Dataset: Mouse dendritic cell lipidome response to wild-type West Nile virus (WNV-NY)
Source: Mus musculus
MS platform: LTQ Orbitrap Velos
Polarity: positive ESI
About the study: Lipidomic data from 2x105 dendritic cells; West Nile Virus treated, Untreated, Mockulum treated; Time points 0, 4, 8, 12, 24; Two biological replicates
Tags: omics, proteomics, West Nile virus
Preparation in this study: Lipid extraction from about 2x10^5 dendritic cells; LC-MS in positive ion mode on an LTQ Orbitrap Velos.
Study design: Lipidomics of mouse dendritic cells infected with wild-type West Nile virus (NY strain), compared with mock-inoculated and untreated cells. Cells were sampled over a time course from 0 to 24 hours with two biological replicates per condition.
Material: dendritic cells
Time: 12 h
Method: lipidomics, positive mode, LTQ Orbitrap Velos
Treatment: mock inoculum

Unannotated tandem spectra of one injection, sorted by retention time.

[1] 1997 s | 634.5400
282.226 85
288.326 121
353.265 99
416.189 175
417.347 80
451.218 80
493.275 303
494.694 109
523.133 107
561.322 67
571.238 64
578.362 237
579.321 194
592.631 145
599.643 111
605.214 63
616.370 620
617.514 999

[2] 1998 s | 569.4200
285.109 22
288.257 999
339.352 24
401.312 47
428.428 56
457.314 26
459.385 26
479.582 29
497.586 133
513.329 181
533.233 21
551.490 180
552.584 84
559.766 21

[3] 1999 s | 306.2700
110.109 23
113.052 22
131.924 24
179.042 23
184.803 22
197.832 20
240.769 23
306.268 999

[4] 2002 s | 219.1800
77.018 22
81.088 21
105.130 40
107.116 422
119.133 23
121.089 845
123.130 38
135.100 893
136.049 24
141.044 72
149.097 999
159.136 27
163.188 440
191.203 70
202.018 24
203.087 69

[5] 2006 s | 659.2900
336.049 271
340.173 517
341.039 220
378.176 252
391.145 254
518.440 878
603.402 392
641.235 999
642.337 400
650.203 254
651.132 263

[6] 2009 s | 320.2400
95.948 106
100.923 96
121.146 95
250.146 96
263.048 259
264.053 999
266.702 96
279.925 98
303.270 134
318.209 163

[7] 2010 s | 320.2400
147.184 178
151.179 338
180.129 121
196.197 134
197.181 121
205.108 150
220.179 128
223.009 474
241.145 255
255.097 111
263.112 180
264.033 852
277.247 224
290.247 291
302.315 926
303.299 999
310.798 149
312.041 111

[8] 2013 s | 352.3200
97.100 37
125.158 29
126.164 63
156.181 22
185.111 21
198.120 21
240.272 45
252.309 32
256.283 29
265.236 201
265.863 45
268.280 53
282.263 999
294.296 122
307.215 25
317.380 299
334.339 481
335.318 560

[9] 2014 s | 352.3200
88.087 999
236.018 22
247.213 140
265.256 150
282.294 468
282.924 23
294.315 104
317.377 150
334.321 257
335.355 430
336.156 21

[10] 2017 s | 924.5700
311.356 49
524.373 66
526.226 66
577.193 43
603.916 65
606.038 75
626.777 87
639.277 50
642.273 62
643.385 999
661.592 45
664.747 74
667.379 41
797.397 50
880.574 70
893.520 198
906.574 150
907.897 96

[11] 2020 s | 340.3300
90.053 190
94.011 192
111.117 370
147.871 205
186.023 548
204.881 199
294.283 245
313.691 196
322.297 999
323.295 404
324.986 345
325.067 254

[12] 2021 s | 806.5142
125.001 25
152.008 631
184.075 498
219.176 499
241.158 373
311.298 65
312.301 25
370.177 940
543.262 26
588.346 387
806.514 999

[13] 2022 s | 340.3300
269.194 999
270.057 27
287.276 47
322.281 103
323.264 676

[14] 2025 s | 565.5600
265.297 28
266.268 39
271.237 21
282.290 446
283.295 999
284.275 536
509.245 165

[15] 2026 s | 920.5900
582.348 29
583.433 25
637.345 282
638.335 962
639.321 999
640.551 40
903.011 24
920.599 110

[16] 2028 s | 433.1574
215.152 75
223.031 70
227.057 41
244.949 100
271.194 50
279.108 250
313.239 21
321.008 301
335.180 410
377.090 999
377.932 29
415.376 78
416.315 33

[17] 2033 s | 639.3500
393.090 44
394.093 73
395.095 66
433.159 32
471.129 23
526.188 117
527.191 243
582.251 217
583.254 999

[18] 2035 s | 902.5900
333.168 91
383.367 76
415.022 581
524.272 126
550.181 999
568.353 80
603.637 320
621.517 819
622.286 172
638.854 259
642.869 103
696.386 239
723.581 109
745.883 123
842.509 76
846.589 297
866.491 125
885.821 571

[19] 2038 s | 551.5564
183.943 54
267.257 47
270.329 387
282.229 999
295.255 91
299.246 49
313.278 45
421.258 42
422.519 76
445.002 51
479.504 66
489.309 57
491.411 62
495.326 193
496.931 68
515.451 38
533.431 587
534.448 61

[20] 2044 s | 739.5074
219.087 259
303.119 140
388.137 23
521.365 999
522.290 24
721.473 70

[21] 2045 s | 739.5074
203.083 23
219.110 277
303.122 154
388.129 22
521.337 999
522.361 26
721.504 65

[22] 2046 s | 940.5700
496.252 326
555.774 272
574.322 176
595.228 478
629.325 356
630.187 999
659.296 423
666.501 241
682.137 304
709.849 376
797.766 245
849.185 186
855.661 221
884.561 370
909.693 394
912.188 189
922.660 187
923.712 218

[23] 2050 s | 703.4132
183.992 462
191.080 99
282.239 21
311.270 200
452.162 24
494.118 25
544.377 127
573.450 40
574.384 84
600.313 45
629.383 28
630.400 461
647.425 50
656.466 38
684.783 63
685.781 198
686.412 999
695.014 230

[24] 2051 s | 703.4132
183.999 441
191.067 64
311.288 152
312.287 31
364.327 21
365.188 34
452.260 25
494.324 29
544.249 130
574.345 53
600.413 45
630.282 418
647.382 71
656.557 34
685.683 247
686.427 999
687.349 21
695.045 181

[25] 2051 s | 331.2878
95.913 68
98.985 779
108.045 999
113.919 71
127.932 61
175.017 807
185.125 78
221.099 71
290.005 75
294.745 85
297.846 79
313.253 121
329.157 138

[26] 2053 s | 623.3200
147.118 30
148.121 15
189.165 9
190.169 10
239.049 7
245.000 24
295.113 15
296.115 15
321.031 8
322.036 6
377.095 17
378.098 21
379.101 11
433.158 117
434.161 206
435.164 104
566.256 7
623.323 999

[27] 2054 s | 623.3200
271.118 66
272.277 61
280.136 48
335.151 58
336.159 82
337.146 68
377.093 61
378.093 49
417.165 268
433.188 300
434.167 464
435.151 168
510.222 174
511.191 248
565.248 47
566.269 263
567.262 764
623.317 999

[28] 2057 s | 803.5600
204.176 73
219.168 999
220.105 669
221.144 213
233.151 81
270.736 87
299.745 66
386.709 63
407.333 61
445.339 83
522.404 90
562.277 57
674.503 73
729.703 58
730.528 101
784.582 58
785.647 309
786.636 387

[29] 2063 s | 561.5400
245.202 152
263.258 198
280.193 929
281.161 80
282.286 414
418.454 66
457.402 585
458.406 256
489.979 104
501.556 75
505.427 90
525.485 74
526.607 302
529.499 64
531.355 235
543.446 404
544.556 999
545.300 75

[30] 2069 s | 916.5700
309.236 67
311.268 27
523.173 23
524.197 22
579.226 286
635.195 999
635.944 139
639.432 30
660.423 31
764.516 45
851.581 25
880.985 28
891.195 34
898.926 55
899.731 131

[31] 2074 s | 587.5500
305.199 125
306.178 148
307.260 191
308.161 180
370.172 374
425.394 132
446.304 462
446.921 184
477.147 137
513.314 160
527.392 225
531.212 369
532.398 280
542.584 244
552.505 152
569.452 999
570.541 541
578.507 380

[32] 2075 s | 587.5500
305.251 168
306.193 229
357.348 191
370.188 888
397.163 194
442.388 171
447.237 332
477.461 202
485.390 174
524.581 191
527.311 251
531.495 526
532.374 176
541.635 208
544.592 309
569.485 999
570.410 872
578.497 308

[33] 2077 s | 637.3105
337.026 55
393.090 143
469.122 29
525.185 311
581.248 999
637.310 175

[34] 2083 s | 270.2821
88.108 33
110.062 22
153.115 20
158.123 999
159.018 40
213.196 35
251.313 28
252.285 213
253.290 159

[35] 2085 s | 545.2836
229.161 47
299.202 32
325.175 33
369.127 54
408.202 37
415.177 32
435.188 999
450.874 57
471.258 67
488.321 31
489.255 317
496.280 35
503.487 39
515.546 79
522.740 32
527.320 220
528.343 159
536.469 103

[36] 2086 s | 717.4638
191.141 103
311.221 233
410.153 41
436.185 22
508.400 22
532.082 88
576.171 36
576.808 38
588.416 26
644.320 279
648.993 31
694.862 43
698.565 27
699.430 149
700.388 999
709.030 44

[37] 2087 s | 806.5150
152.008 59
184.075 136
219.176 44
241.159 40
370.177 224
588.346 155
806.515 999

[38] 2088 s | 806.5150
183.983 34
241.154 65
370.135 542
371.132 80
525.396 32
535.586 35
588.365 999
589.443 255
806.522 710

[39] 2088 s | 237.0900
116.969 999
134.980 112
152.991 31
195.038 519

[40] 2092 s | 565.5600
266.205 36
279.125 26
282.206 533
283.261 999
284.220 643
335.092 34
453.154 29
509.187 225

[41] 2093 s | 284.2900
150.163 24
151.133 40
214.133 21
247.203 55
248.277 51
249.216 525
266.234 106
267.232 999

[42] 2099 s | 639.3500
331.134 31
387.196 22
393.089 37
394.094 69
395.094 64
433.160 34
525.181 20
526.188 104
527.190 240
582.250 216
583.253 999

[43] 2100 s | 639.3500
433.122 31
527.326 37
582.336 220
583.289 999
584.258 44
621.673 31
622.397 135
630.524 27

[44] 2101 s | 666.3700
133.087 108
177.114 34
271.208 52
279.117 47
311.297 354
335.180 112
453.127 27
509.190 257
565.253 196
621.316 999

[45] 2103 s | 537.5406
183.945 21
256.196 435
281.177 71
282.203 999
283.137 42
504.111 47
505.113 41
519.411 29
520.244 184
521.245 128

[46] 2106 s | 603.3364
109.102 40
162.901 23
165.033 41
166.024 727
167.028 40
183.043 323
213.148 40
219.176 433
220.180 111
229.005 710
321.209 40
321.246 25
379.111 222
384.193 417
385.196 163
435.173 999
438.255 23
444.308 24

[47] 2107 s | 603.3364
384.228 27
385.311 30
435.191 817
436.029 24
543.836 38
545.247 999
585.371 31

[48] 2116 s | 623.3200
147.118 27
148.122 15
189.166 12
190.169 11
239.049 7
245.000 26
295.112 8
296.115 11
321.032 9
322.036 9
377.095 17
378.098 25
379.100 11
433.158 109
434.161 207
435.164 103
566.256 11
623.323 999

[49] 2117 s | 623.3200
271.254 65
272.183 77
273.179 56
335.229 57
336.184 124
337.182 88
361.088 53
377.196 58
417.168 386
433.167 259
434.165 429
435.180 154
510.239 247
511.238 389
565.547 56
566.348 311
567.304 999
614.481 52

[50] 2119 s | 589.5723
282.299 192
291.269 187
308.240 999
309.025 58
344.271 69
370.142 67
446.243 79
449.447 815
473.416 55
478.232 83
530.319 82
531.671 132
533.318 223
544.359 95
547.716 64
571.503 602
572.475 305
573.600 73

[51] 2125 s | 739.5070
170.028 28
203.090 48
219.130 591
303.134 108
388.219 41
521.316 999
522.279 52
549.315 31
683.449 35
721.577 98

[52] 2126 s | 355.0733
247.193 38
255.179 20
265.279 64
266.960 999
267.790 26
269.032 39
281.294 24
283.271 46
285.016 47
295.233 49
299.197 44
337.344 210
338.754 105

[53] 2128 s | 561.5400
237.231 130
245.256 144
280.288 999
282.294 669
451.121 231
489.467 219
490.334 166
501.488 210
505.300 258
516.562 124
525.563 140
526.543 408
531.507 305
536.962 132
543.572 443
544.664 739
545.286 244
550.082 506

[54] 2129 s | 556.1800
157.087 45
304.300 89
311.346 191
327.281 70
366.260 48
394.150 48
416.389 81
445.299 45
484.553 127
496.458 78
500.350 999
511.299 383
521.356 67
524.476 64
538.374 563
539.510 875
547.398 56
548.138 300

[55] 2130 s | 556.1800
297.329 112
311.228 150
354.265 74
371.203 87
436.518 63
448.458 66
484.348 79
499.685 130
500.367 275
511.371 221
520.539 99
521.429 71
526.769 58
538.316 514
539.432 999
547.410 50
548.106 180
549.113 59

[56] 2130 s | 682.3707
90.949 31
133.108 26
137.061 25
144.983 26
152.884 31
233.988 26
250.284 27
267.949 30
283.268 33
311.297 44
512.486 24
517.750 27
525.181 111
560.781 29
581.248 999
606.984 26
619.294 37
637.308 647

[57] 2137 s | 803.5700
203.136 186
219.136 999
220.118 725
221.251 168
532.003 61
560.475 65
561.472 74
617.632 111
618.357 137
619.216 72
661.872 66
674.407 141
728.363 67
730.616 136
768.608 57
784.817 103
785.659 142
786.562 702

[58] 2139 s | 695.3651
311.306 934
338.238 178
391.012 196
405.276 202
439.285 155
487.410 164
502.355 154
506.581 175
524.438 153
546.085 162
551.477 169
566.583 191
622.702 253
637.475 700
639.320 464
664.640 153
677.453 999
678.407 160

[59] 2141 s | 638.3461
337.026 35
338.031 20
393.090 87
394.094 80
470.124 29
525.184 76
526.188 247
581.247 131
582.251 999

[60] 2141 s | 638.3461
526.317 32
581.330 153
582.292 999
583.396 22
621.295 128

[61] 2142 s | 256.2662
83.120 120
96.061 68
102.110 503
136.966 66
144.175 275
153.174 153
158.107 105
166.161 63
172.022 133
180.065 98
200.224 495
202.074 79
203.079 89
214.273 121
219.253 56
224.253 100
228.280 231
238.273 999

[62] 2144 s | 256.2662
69.021 397
88.107 999
99.863 143
116.132 293
125.945 228
130.136 159
132.021 262
142.099 289
144.087 375
158.123 541
198.143 264
202.236 359
215.165 253
219.274 259
220.234 231
228.253 232
238.248 619
239.236 631

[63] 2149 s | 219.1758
78.988 42
93.054 36
107.088 201
121.133 586
125.133 41
135.114 559
141.082 698
149.155 423
163.146 495
177.155 394
191.909 74
201.231 342
203.216 999

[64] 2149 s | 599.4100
120.984 45
179.049 52
219.176 999
220.180 989
221.183 378
314.879 41
371.976 32
411.252 33
533.657 43

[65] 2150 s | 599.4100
219.145 850
220.149 999
221.135 391
526.296 76
543.225 26
580.532 23
581.578 142
582.367 362

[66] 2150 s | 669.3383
147.118 41
175.017 49
181.028 650
189.033 114
227.049 125
239.049 34
241.065 47
245.096 154
257.060 45
283.112 198
313.123 534
353.190 27
369.186 999
383.203 29
501.147 47
557.211 339
613.274 288
669.336 48

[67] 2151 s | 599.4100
219.074 832
220.088 999
221.105 394
525.310 35
526.252 62
543.218 33
580.690 33
582.177 436

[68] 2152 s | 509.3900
175.017 7
223.054 249
241.065 32
279.117 93
297.128 31
397.064 32
453.127 221
509.386 999

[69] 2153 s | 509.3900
222.991 116
279.071 84
397.127 48
453.101 999
454.114 142

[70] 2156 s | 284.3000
114.118 31
142.163 43
150.156 29
166.210 33
171.135 45
178.214 43
185.217 45
192.198 29
199.211 54
213.251 52
214.207 32
247.281 76
248.214 601
249.221 562
265.251 31
266.239 940
267.232 999
268.135 29

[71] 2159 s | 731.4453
184.077 34
450.184 23
460.923 21
545.519 26
546.265 27
619.299 101
630.427 24
633.556 27
645.552 24
658.214 255
675.322 383
686.547 40
713.540 90
714.482 999

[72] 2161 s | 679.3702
183.921 356
410.183 187
425.362 191
460.153 276
461.291 760
491.577 149
505.612 276
516.449 178
517.259 172
533.405 191
603.935 160
617.294 188
621.697 487
623.352 219
651.025 159
659.457 144
661.269 999
662.525 467

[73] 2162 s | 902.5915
283.261 120
400.054 119
407.436 83
545.564 90
603.677 999
621.556 286
684.521 138
696.374 89
743.434 163
765.118 59
813.170 178
814.028 97
818.064 90
847.239 77
855.786 94
857.518 74
884.438 186
885.667 148

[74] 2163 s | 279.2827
135.117 71
149.090 74
163.131 65
163.959 68
165.116 74
166.133 96
167.081 118
171.192 83
189.195 80
191.184 104
199.213 80
205.203 450
223.017 554
223.904 90
245.152 113
261.216 999
262.220 578
263.306 162
